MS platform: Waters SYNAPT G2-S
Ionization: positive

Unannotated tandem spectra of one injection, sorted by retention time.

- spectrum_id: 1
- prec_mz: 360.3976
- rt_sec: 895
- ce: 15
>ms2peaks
360.3981 [100]
345.2537 [3]
269.3319 [9]
269.3215 [1]
268.3263 [28]
268.2527 [1]
263.9447 [2]
258.3037 [2]
179.8644 [1]
155.1233 [2]
124.0866 [1]
109.0861 [1]
91.0628 [21]
84.0892 [1]
//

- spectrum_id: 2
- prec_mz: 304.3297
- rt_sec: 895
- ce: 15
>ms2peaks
304.3300 [100]
291.1568 [3]
284.0438 [4]
230.1792 [5]
213.2596 [7]
212.2577 [94]
210.9542 [4]
190.1870 [4]
189.1756 [5]
187.9664 [4]
177.1564 [2]
152.0853 [4]
146.0818 [2]
91.0620 [38]
//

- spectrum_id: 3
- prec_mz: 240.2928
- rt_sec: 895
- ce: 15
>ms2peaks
240.2934 [100]
222.1823 [6]
198.0899 [11]
186.0573 [10]
174.0820 [6]
163.0055 [7]
161.0775 [6]
143.0978 [12]
134.0849 [11]
133.0900 [11]
130.1696 [5]
117.0811 [6]
104.0550 [7]
98.1066 [13]
//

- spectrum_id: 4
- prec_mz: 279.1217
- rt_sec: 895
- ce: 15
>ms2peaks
279.1223 [62]
249.0154 [9]
234.2867 [5]
225.0851 [4]
202.0690 [12]
201.0668 [100]
200.0542 [4]
199.0539 [5]
171.0528 [3]
165.1585 [3]
151.1008 [5]
140.0598 [4]
133.0360 [7]
121.1122 [3]
//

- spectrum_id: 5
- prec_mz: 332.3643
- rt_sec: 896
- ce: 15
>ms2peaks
332.3648 [100]
298.6813 [1]
277.0223 [5]
259.2287 [1]
253.8701 [4]
241.2955 [9]
240.2923 [50]
117.1214 [2]
92.0664 [1]
91.0624 [16]
89.0535 [1]
72.0882 [1]
61.9578 [1]
57.9997 [1]
//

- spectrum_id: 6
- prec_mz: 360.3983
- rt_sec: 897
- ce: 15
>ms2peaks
360.3987 [100]
350.4011 [1]
344.9346 [3]
328.2000 [1]
325.2568 [1]
315.9655 [2]
270.9229 [2]
269.3281 [6]
268.3251 [32]
268.2980 [1]
240.1712 [1]
157.1781 [1]
92.0664 [3]
91.0626 [18]
//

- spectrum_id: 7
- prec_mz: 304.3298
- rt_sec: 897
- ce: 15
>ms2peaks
304.3275 [100]
265.0511 [3]
256.7652 [3]
225.9546 [4]
213.2621 [11]
212.2581 [83]
212.2224 [5]
186.8273 [16]
134.0773 [5]
112.1232 [5]
112.0885 [4]
109.0885 [4]
92.0651 [8]
91.0625 [52]
//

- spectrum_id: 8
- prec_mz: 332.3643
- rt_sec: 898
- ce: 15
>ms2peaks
332.3643 [100]
241.2944 [16]
240.2923 [59]
91.0627 [25]
65.0437 [1]
//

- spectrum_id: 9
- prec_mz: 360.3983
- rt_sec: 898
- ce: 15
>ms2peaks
360.3979 [100]
292.2248 [2]
272.2812 [1]
269.3301 [13]
268.3260 [56]
244.1097 [2]
181.1717 [1]
103.0676 [2]
99.0891 [2]
91.0628 [13]
//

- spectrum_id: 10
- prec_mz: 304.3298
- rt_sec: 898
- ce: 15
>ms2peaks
304.3324 [100]
304.3264 [72]
280.1049 [5]
248.1285 [6]
245.9376 [5]
213.2623 [13]
213.2554 [14]
212.2577 [68]
211.2100 [6]
191.1632 [9]
159.1087 [5]
95.0686 [7]
91.0631 [15]
91.0601 [9]
//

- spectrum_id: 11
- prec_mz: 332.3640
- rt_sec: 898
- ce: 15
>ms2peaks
332.3632 [100]
296.3493 [4]
241.2936 [9]
240.2921 [62]
138.1069 [1]
92.0664 [3]
91.0621 [28]
89.0206 [1]
//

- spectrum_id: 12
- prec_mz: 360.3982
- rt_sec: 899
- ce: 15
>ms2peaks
360.3990 [100]
347.4148 [3]
285.1822 [11]
270.3320 [2]
270.2754 [2]
269.3293 [8]
268.3253 [49]
258.8896 [6]
226.2374 [2]
195.1261 [2]
186.9241 [2]
119.0954 [2]
92.0682 [2]
91.0623 [8]
//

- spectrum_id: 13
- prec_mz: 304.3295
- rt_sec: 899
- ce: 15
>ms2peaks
304.3306 [100]
257.8092 [8]
244.9444 [7]
234.1762 [4]
219.9863 [15]
212.2577 [74]
184.1054 [5]
176.0908 [5]
156.0741 [4]
155.9397 [4]
135.8710 [4]
91.0619 [65]
72.0877 [3]
65.0458 [5]
//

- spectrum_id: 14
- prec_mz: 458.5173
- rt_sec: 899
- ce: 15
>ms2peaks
458.5151 [100]
449.0712 [4]
392.0906 [5]
367.4494 [15]
366.4446 [27]
328.9550 [6]
273.1851 [4]
214.2622 [5]
213.2642 [9]
212.2584 [44]
198.2374 [4]
187.1578 [5]
105.0765 [3]
87.0527 [4]
//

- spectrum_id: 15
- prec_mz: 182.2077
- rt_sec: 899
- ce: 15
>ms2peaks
168.1041 [42]
140.1183 [33]
122.0706 [79]
121.1531 [100]
106.0733 [79]
100.1238 [60]
95.0407 [35]
//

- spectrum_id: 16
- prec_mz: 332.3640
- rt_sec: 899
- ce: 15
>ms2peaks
332.3637 [100]
241.2960 [9]
240.2928 [55]
196.1226 [2]
92.0665 [3]
91.0627 [24]
//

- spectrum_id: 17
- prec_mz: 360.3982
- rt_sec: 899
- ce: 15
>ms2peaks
360.3974 [100]
328.0021 [1]
324.9178 [1]
314.1658 [1]
312.8810 [2]
269.3305 [11]
269.3212 [2]
268.3251 [39]
251.2066 [1]
242.2986 [1]
225.2135 [2]
189.1404 [2]
100.0849 [2]
91.0629 [8]
//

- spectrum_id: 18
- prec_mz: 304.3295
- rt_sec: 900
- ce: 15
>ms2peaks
304.3316 [100]
283.0536 [3]
265.0047 [2]
248.2077 [3]
243.2355 [4]
213.2609 [14]
212.2566 [48]
184.1351 [2]
156.0571 [2]
146.0893 [2]
136.0997 [5]
94.0687 [2]
92.0655 [12]
91.0628 [29]
//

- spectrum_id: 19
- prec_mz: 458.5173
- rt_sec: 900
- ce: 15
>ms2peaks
458.5170 [100]
368.4543 [2]
367.4490 [22]
366.4466 [66]
350.9071 [3]
327.0129 [3]
325.1982 [3]
214.2635 [3]
212.2592 [32]
196.8956 [4]
196.1625 [2]
147.1411 [3]
91.0615 [4]
58.0686 [4]
//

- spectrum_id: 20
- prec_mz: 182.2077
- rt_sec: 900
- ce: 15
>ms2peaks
167.0562 [42]
140.9435 [40]
122.9914 [71]
110.0797 [29]
100.1210 [100]
55.0599 [40]
//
